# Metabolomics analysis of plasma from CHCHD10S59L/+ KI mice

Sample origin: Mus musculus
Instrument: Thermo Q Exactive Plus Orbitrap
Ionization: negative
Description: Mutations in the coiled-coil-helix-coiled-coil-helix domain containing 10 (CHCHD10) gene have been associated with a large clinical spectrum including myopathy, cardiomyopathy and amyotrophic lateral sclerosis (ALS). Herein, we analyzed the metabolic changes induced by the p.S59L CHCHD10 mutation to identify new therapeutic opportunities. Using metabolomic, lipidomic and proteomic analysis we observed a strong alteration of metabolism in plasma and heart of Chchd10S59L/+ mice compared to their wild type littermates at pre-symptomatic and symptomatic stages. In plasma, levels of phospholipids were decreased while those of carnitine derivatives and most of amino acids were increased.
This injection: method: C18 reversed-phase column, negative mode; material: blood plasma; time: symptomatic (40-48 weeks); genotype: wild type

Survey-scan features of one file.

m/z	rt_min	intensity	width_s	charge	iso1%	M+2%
205.071	5.02	1.3e5	6	-	-	-
236.093	5.02	1.2e5	5	-	-	-
164.071	5.03	2.0e5	5	-	-	-
113.925	5.04	2.7e5	7	-	-	-
128.959	5.05	1.6e5	354	-	-	-
119.034	5.06	3.9e5	60	-	-	-
136.871	5.06	2.2e5	69	-	-	-
61.987	5.08	3.0e5	19	-	-	-
221.842	5.14	1.3e5	160	-	-	-
241.083	5.15	3.7e5	3	1	12	-
287.089	5.15	2.9e5	3	1	14	-
61.987	5.17	3.0e5	24	-	-	-
118.926	5.17	2.6e5	3	-	-	-
124.890	5.18	1.3e5	285	-	-	-
127.050	5.19	2.0e5	4	-	-	-
171.040	5.19	4.0e5	4	1	9	-
217.083	5.20	2.8e5	4	1	10	-
128.034	5.20	4.7e5	93	-	-	-
122.893	5.20	4.0e5	192	-	-	-
113.925	5.20	2.8e5	10	-	-	-
118.926	5.23	2.6e5	4	-	-	-
187.061	5.26	7.0e5	3	1	9	-
118.926	5.27	2.7e5	6	-	-	-
333.041	5.27	2.2e5	3	1	15	-
117.918	5.27	1.8e5	58	-	-	-
116.049	5.27	1.6e5	3	-	-	-
348.006	5.28	5.0e5	3	1	12	-
113.925	5.28	3.0e5	6	-	-	-
394.011	5.28	2.2e5	3	1	19	-
287.045	5.28	2.0e5	3	-	-	-
194.045	5.34	2.8e5	4	1	12	-
298.105	5.34	1.8e5	3	1	15	-
118.926	5.38	2.6e5	2	-	-	-
213.004	5.42	3.6e5	5	-	-	-
118.926	5.45	2.7e5	4	-	-	-
202.072	5.48	2.1e5	4	1	14	-
414.097	5.50	1.3e5	3	1	22	-
118.926	5.53	2.6e5	4	-	-	-
61.987	5.56	2.9e5	6	-	-	-
102.956	5.57	1.8e5	57	-	-	-
136.871	5.58	2.7e5	32	-	-	-
496.100	5.58	1.3e5	2	1	22	33
414.097	5.59	5.7e5	3	1	24	36
117.055	5.60	4.3e5	5	-	-	-
125.023	5.60	2.7e5	6	-	-	-
118.926	5.60	2.7e5	2	-	-	-
195.077	5.64	1.3e5	5	-	-	-
119.034	5.65	3.8e5	28	-	-	-
118.926	5.65	2.7e5	2	-	-	-
61.987	5.65	3.2e5	10	-	-	-
101.060	5.65	2.9e5	32	-	-	-
184.061	5.66	4.9e5	3	1	9	-
117.918	5.66	2.0e5	16	-	-	-
286.091	5.66	1.5e5	3	-	-	-
225.088	5.66	1.3e5	4	-	-	-
118.926	5.68	2.8e5	2	-	-	-
118.926	5.70	2.7e5	2	-	-	-
176.038	5.70	2.6e5	4	-	-	-
117.918	5.71	1.9e5	3	-	-	-
261.979	5.71	1.3e5	66	-	-	-
202.018	5.73	1.9e5	4	-	-	-
357.083	5.74	3.6e5	3	1	20	-
118.926	5.74	2.6e5	2	-	-	-
236.930	5.74	1.6e5	110	-	-	-
118.926	5.76	2.9e5	4	-	-	-
187.941	5.76	1.5e5	355	-	-	-
176.826	5.76	1.3e5	250	-	-	-
153.055	5.79	1.9e5	3	-	-	-
171.066	5.79	1.6e5	3	-	-	-
149.986	5.79	1.3e5	5	-	-	-
109.065	5.79	2.6e5	3	1	11	-
115.039	5.80	2.8e5	5	-	-	-
264.016	5.81	2.1e5	5	-	-	-
365.136	5.82	3.1e5	4	1	19	-
114.019	5.83	1.2e5	6	-	-	-
118.926	5.83	2.7e5	7	-	-	-
159.007	5.83	1.9e5	13	-	-	-
272.039	5.83	1.5e5	6	-	-	-
189.076	5.87	1.4e5	4	-	-	-
115.039	5.90	5.3e5	11	1	7	-
217.865	5.90	4.7e5	284	-	-	-
424.138	5.91	1.3e5	3	-	-	-
200.092	5.92	7.1e5	3	1	10	-
164.035	5.94	1.5e5	9	-	-	-
117.918	5.94	2.1e5	13	-	-	-
207.087	5.95	1.5e5	6	-	-	-
137.023	5.96	3.3e5	4	1	9	-
119.034	5.97	3.6e5	22	1	8	-
118.926	5.97	2.9e5	3	-	-	-
117.918	5.98	2.0e5	5	-	-	-
129.055	5.99	1.6e5	12	-	-	-
118.926	6.00	2.7e5	1	-	-	-
187.061	6.01	2.5e5	7	1	9	-
115.039	6.02	2.3e5	7	-	-	-
118.926	6.04	2.8e5	2	-	-	-
326.148	6.04	1.5e5	3	-	-	-
270.121	6.05	1.3e5	3	-	-	-
202.108	6.06	1.5e5	3	-	-	-
118.926	6.06	2.5e5	1	-	-	-
146.960	6.07	2.9e5	126	-	-	-
